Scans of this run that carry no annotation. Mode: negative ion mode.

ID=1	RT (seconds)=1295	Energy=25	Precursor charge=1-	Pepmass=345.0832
(112.973,14)
(119.014,96)
(126.998,18)
(148.024,24)
(221.001,15)
(222.986,15)
(225.052,15)
(245.093,20)
(248.968,100)
(308.991,21)

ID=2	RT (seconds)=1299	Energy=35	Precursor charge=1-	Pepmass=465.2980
(154.988,7)
(182.128,6)
(280.976,6)
(315.002,4)
(325.174,5)
(337.178,6)
(338.987,5)
(384.091,6)
(420.987,4)
(465.298,100)

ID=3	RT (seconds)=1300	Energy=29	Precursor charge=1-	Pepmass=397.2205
(122.974,8)
(142.024,7)
(183.007,37)
(251.993,7)
(273.983,7)
(325.178,53)
(326.184,11)
(339.194,85)
(340.200,56)
(397.222,100)

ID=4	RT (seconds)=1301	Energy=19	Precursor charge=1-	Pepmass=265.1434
(118.877,2)
(126.931,1)
(198.017,3)
(228.986,2)
(265.144,100)

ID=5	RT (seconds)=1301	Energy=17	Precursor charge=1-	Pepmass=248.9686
(128.996,1)
(136.042,2)
(175.040,1)
(188.994,1)
(248.968,100)

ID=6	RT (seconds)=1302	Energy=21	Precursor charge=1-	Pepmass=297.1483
(183.009,54)
(184.013,18)
(185.008,3)
(186.019,3)
(197.017,3)
(239.070,2)
(254.045,3)
(254.809,2)
(278.985,6)
(297.148,100)

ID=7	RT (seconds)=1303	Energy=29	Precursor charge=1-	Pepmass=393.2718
(144.986,19)
(212.045,12)
(232.965,15)
(239.069,18)
(253.084,12)
(314.975,13)
(334.986,19)
(339.191,100)
(354.961,12)
(378.977,12)

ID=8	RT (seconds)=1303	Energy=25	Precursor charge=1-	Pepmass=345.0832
(115.048,15)
(119.012,58)
(156.987,13)
(183.006,13)
(203.002,14)
(245.060,10)
(245.092,43)
(248.968,100)
(267.144,11)
(305.983,16)

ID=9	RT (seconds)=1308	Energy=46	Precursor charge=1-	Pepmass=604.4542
(333.202,11)
(334.205,8)
(334.227,5)
(350.232,100)
(351.234,31)
(352.193,4)
(352.233,10)
(392.241,24)
(393.246,7)
(604.452,38)

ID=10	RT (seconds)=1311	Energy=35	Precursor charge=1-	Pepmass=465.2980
(164.070,10)
(202.982,11)
(204.986,20)
(233.019,12)
(246.966,12)
(248.990,12)
(337.187,13)
(363.354,10)
(429.007,10)
(465.297,100)

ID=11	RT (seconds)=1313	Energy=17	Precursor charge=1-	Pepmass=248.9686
(105.092,3)
(131.045,1)
(149.999,1)
(175.039,3)
(217.983,2)
(231.009,1)
(247.070,1)
(248.968,100)

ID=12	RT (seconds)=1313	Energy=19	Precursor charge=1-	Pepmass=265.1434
(142.988,2)
(158.024,1)
(176.994,2)
(178.959,1)
(207.115,1)
(222.027,2)
(223.103,4)
(265.143,100)

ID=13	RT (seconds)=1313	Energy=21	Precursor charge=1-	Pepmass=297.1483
(155.983,2)
(183.008,46)
(184.016,13)
(185.014,3)
(197.026,3)
(198.033,3)
(198.959,2)
(233.188,4)
(239.069,2)
(297.148,100)

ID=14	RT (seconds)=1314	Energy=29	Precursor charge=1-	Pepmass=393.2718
(114.999,21)
(124.027,19)
(183.007,25)
(191.009,26)
(216.982,18)
(232.989,28)
(266.032,24)
(315.997,25)
(334.986,25)
(339.198,100)

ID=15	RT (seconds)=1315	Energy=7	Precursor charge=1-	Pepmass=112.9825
(103.541,100)

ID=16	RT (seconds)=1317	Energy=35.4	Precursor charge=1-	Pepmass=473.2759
(200.071,2)
(205.157,21)
(206.158,3)
(257.994,2)
(267.107,3)
(330.970,2)
(339.192,3)
(457.245,8)
(458.242,3)
(473.276,100)

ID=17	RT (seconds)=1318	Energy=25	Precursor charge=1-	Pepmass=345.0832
(119.012,50)
(213.976,12)
(231.003,13)
(245.094,17)
(247.081,12)
(248.969,100)
(291.040,12)
(291.094,12)
(301.135,14)
(345.086,14)

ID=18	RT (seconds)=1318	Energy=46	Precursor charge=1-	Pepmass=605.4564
(333.210,7)
(335.215,11)
(350.230,100)
(351.234,89)
(352.233,35)
(353.231,11)
(392.242,31)
(393.246,41)
(394.237,20)
(605.458,88)

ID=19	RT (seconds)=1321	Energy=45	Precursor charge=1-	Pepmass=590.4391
(332.221,6)
(333.206,12)
(336.215,36)
(350.231,100)
(351.236,17)
(364.980,6)
(378.227,7)
(392.241,25)
(393.242,10)
(590.439,44)

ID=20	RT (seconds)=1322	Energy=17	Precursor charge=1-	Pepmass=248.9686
(119.162,2)
(154.984,1)
(161.018,1)
(206.019,4)
(248.968,100)

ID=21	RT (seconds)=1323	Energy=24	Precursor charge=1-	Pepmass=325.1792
(112.984,1)
(119.045,5)
(183.009,46)
(184.013,7)
(199.021,1)
(227.060,1)
(238.047,2)
(239.064,2)
(287.009,1)
(325.179,100)

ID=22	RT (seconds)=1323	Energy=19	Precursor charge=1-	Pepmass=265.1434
(111.006,2)
(157.007,4)
(163.054,2)
(176.042,2)
(204.991,5)
(216.976,1)
(231.161,2)
(244.979,4)
(248.990,2)
(265.143,100)

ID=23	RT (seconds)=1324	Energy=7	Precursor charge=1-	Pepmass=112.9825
(112.892,47)
(112.958,57)
(112.974,100)

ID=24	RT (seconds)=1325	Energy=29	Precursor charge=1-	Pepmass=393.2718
(145.036,8)
(183.011,5)
(204.030,6)
(224.994,5)
(242.984,6)
(253.086,6)
(279.968,6)
(293.976,5)
(339.196,100)
(356.973,8)

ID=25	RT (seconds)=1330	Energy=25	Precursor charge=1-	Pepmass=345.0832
(111.079,14)
(119.015,74)
(124.007,15)
(159.996,22)
(245.092,28)
(248.934,15)
(248.970,100)
(264.986,15)
(284.990,14)
(308.989,16)

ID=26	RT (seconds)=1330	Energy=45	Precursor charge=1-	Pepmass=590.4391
(319.188,9)
(333.203,14)
(336.216,18)
(350.188,8)
(350.231,100)
(351.235,22)
(392.238,18)
(536.892,6)
(572.432,6)
(590.438,45)

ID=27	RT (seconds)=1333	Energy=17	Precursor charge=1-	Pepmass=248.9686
(137.002,1)
(200.982,1)
(248.968,100)

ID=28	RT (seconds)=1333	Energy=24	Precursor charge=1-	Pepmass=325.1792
(119.048,5)
(155.987,3)
(183.008,48)
(184.013,11)
(185.009,4)
(197.030,2)
(198.033,2)
(212.046,4)
(238.047,1)
(325.180,100)

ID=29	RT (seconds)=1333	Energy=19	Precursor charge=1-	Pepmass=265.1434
(111.005,6)
(119.006,2)
(141.013,6)
(141.088,2)
(169.062,3)
(178.991,2)
(195.016,5)
(204.991,3)
(218.008,4)
(265.143,100)

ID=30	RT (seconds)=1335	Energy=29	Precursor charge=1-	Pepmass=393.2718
(115.075,8)
(149.996,8)
(166.995,9)
(304.190,10)
(306.921,8)
(308.974,12)
(311.163,13)
(339.162,15)
(339.195,100)
(356.960,10)

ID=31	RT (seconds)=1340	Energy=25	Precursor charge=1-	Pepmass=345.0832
(100.039,13)
(112.083,17)
(118.990,11)
(119.014,100)
(168.988,11)
(245.092,15)
(248.968,90)
(263.107,11)
(278.981,13)
(307.001,12)

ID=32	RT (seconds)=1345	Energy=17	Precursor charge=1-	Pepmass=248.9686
(112.807,2)
(188.994,1)
(248.969,100)

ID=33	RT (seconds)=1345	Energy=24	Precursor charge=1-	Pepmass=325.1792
(167.995,2)
(175.040,3)
(182.986,5)
(183.009,45)
(184.013,17)
(185.004,4)
(186.004,3)
(197.024,4)
(238.048,3)
(325.179,100)

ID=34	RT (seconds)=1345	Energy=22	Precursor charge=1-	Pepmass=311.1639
(170.002,3)
(183.010,36)
(184.014,11)
(185.002,2)
(185.015,3)
(194.988,2)
(197.024,7)
(198.027,2)
(268.985,2)
(311.164,100)

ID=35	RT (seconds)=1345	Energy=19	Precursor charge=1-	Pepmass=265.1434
(111.005,3)
(122.997,4)
(131.029,2)
(149.017,4)
(184.909,2)
(216.976,3)
(221.011,7)
(225.010,3)
(228.081,2)
(265.143,100)

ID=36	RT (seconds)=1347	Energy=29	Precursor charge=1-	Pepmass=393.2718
(150.054,32)
(154.991,29)
(183.008,36)
(245.993,40)
(288.983,29)
(290.999,31)
(291.986,35)
(333.013,27)
(339.194,100)
(346.983,43)

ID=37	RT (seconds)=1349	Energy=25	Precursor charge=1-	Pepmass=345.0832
(112.983,14)
(115.051,17)
(119.014,100)
(189.069,13)
(245.085,23)
(248.971,65)
(259.977,19)
(284.991,27)
(291.094,15)
(305.995,12)

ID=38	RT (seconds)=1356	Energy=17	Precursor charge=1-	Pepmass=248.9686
(248.969,100)

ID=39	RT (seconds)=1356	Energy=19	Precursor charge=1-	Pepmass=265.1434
(111.005,2)
(135.029,2)
(200.997,6)
(216.977,4)
(238.995,5)
(244.979,4)
(246.988,3)
(248.018,4)
(248.972,5)
(265.144,100)

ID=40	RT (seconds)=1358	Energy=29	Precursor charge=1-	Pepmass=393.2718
(111.998,59)
(112.981,58)
(119.014,43)
(164.070,65)
(223.990,79)
(276.016,40)
(337.201,63)
(339.193,100)
(345.979,53)
(374.928,44)

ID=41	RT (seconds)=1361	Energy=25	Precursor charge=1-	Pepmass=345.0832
(108.982,26)
(113.002,19)
(119.013,89)
(169.002,20)
(247.016,19)
(248.970,100)
(256.050,28)
(278.984,26)
(291.095,21)
(325.005,23)

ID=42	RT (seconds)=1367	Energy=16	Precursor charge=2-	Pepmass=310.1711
(136.458,5)
(183.009,85)
(184.016,20)
(185.012,6)
(197.024,6)
(246.986,4)
(310.171,14)
(312.124,10)
(312.166,100)
(313.162,29)

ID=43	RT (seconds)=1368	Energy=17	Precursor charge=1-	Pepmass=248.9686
(122.978,1)
(185.008,1)
(228.960,1)
(248.968,100)

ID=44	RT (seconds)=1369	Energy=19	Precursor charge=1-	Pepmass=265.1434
(104.996,4)
(112.012,9)
(126.897,5)
(162.060,3)
(177.050,5)
(178.987,3)
(197.973,4)
(218.982,3)
(244.979,3)
(265.144,100)

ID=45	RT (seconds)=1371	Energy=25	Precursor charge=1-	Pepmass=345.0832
(108.986,19)
(115.866,14)
(119.013,94)
(220.013,13)
(239.042,15)
(248.946,13)
(248.969,100)
(257.931,15)
(293.087,13)
(309.048,12)

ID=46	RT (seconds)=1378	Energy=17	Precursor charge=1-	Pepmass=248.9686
(144.994,1)
(248.968,100)

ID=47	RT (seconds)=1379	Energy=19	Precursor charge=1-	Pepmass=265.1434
(101.024,4)
(116.994,6)
(129.014,4)
(135.001,5)
(136.983,5)
(199.991,5)
(207.075,9)
(216.983,7)
(219.004,4)
(265.144,100)

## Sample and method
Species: Homo sapiens
MS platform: Agilent 6550 QTOF
Material: follicular fluid
Method: HILIC negative mode
Clinical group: unexplained infertility
This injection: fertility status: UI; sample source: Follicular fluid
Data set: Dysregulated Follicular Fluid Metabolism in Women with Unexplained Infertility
